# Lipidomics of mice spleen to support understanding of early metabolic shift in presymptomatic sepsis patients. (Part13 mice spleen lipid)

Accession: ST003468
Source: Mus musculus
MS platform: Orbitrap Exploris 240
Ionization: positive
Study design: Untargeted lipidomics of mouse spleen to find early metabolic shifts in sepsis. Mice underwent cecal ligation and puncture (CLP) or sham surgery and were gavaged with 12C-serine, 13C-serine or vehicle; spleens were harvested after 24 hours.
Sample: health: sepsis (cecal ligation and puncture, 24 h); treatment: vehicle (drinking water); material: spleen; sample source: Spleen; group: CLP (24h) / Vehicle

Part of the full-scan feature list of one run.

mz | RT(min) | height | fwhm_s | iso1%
800.559 | 8.90 | 6.9e5 | 9 | -
816.588 | 8.92 | 2.7e6 | 11 | 51
1146.216 | 8.92 | 5.2e5 | 11 | 101
968.258 | 8.92 | 2.7e5 | 5 | -
1132.201 | 8.93 | 1.1e6 | 10 | 102
801.562 | 8.93 | 3.8e5 | 9 | -
912.199 | 8.93 | 3.8e5 | 5 | -
913.199 | 8.93 | 3.5e5 | 7 | -
914.196 | 8.93 | 3.3e5 | 8 | 56
797.616 | 8.96 | 2.2e6 | 14 | -
1160.232 | 8.97 | 2.5e6 | 10 | 98
886.632 | 8.97 | 2.4e6 | 9 | 63
798.600 | 8.97 | 1.1e6 | 16 | 47
808.480 | 8.97 | 4.3e5 | 9 | 59
762.477 | 8.98 | 1.2e6 | 9 | 49
830.462 | 8.98 | 5.3e5 | 10 | 53
1470.028 | 8.98 | 2.9e5 | 5 | 92
746.509 | 8.99 | 3.7e6 | 9 | 42
1448.049 | 8.99 | 2.0e6 | 7 | 89
768.494 | 8.99 | 6.7e5 | 9 | 49
743.501 | 8.99 | 2.8e5 | 6 | 99
236.168 | 8.99 | 2.8e5 | 12 | -
832.584 | 9.00 | 2.5e6 | 9 | 48
371.241 | 9.00 | 5.8e5 | 12 | -
892.432 | 9.00 | 3.1e5 | 9 | 49
853.247 | 9.01 | 2.9e5 | 14 | -
766.573 | 9.02 | 1.6e6 | 12 | 46
753.585 | 9.02 | 1.3e6 | 7 | 60
848.558 | 9.02 | 6.6e5 | 9 | 52
1101.268 | 9.02 | 5.8e5 | 16 | 96
724.594 | 9.02 | 4.3e5 | 9 | -
982.312 | 9.03 | 1.6e6 | 7 | 88
801.161 | 9.03 | 6.7e5 | 9 | -
986.309 | 9.03 | 4.2e5 | 8 | -
1072.234 | 9.04 | 4.5e5 | 10 | 98
1076.288 | 9.04 | 3.0e5 | 6 | -
1044.204 | 9.05 | 3.2e6 | 14 | 100
536.201 | 9.05 | 3.0e5 | 7 | -
928.249 | 9.06 | 3.5e6 | 9 | 60
856.583 | 9.06 | 2.9e6 | 9 | 58
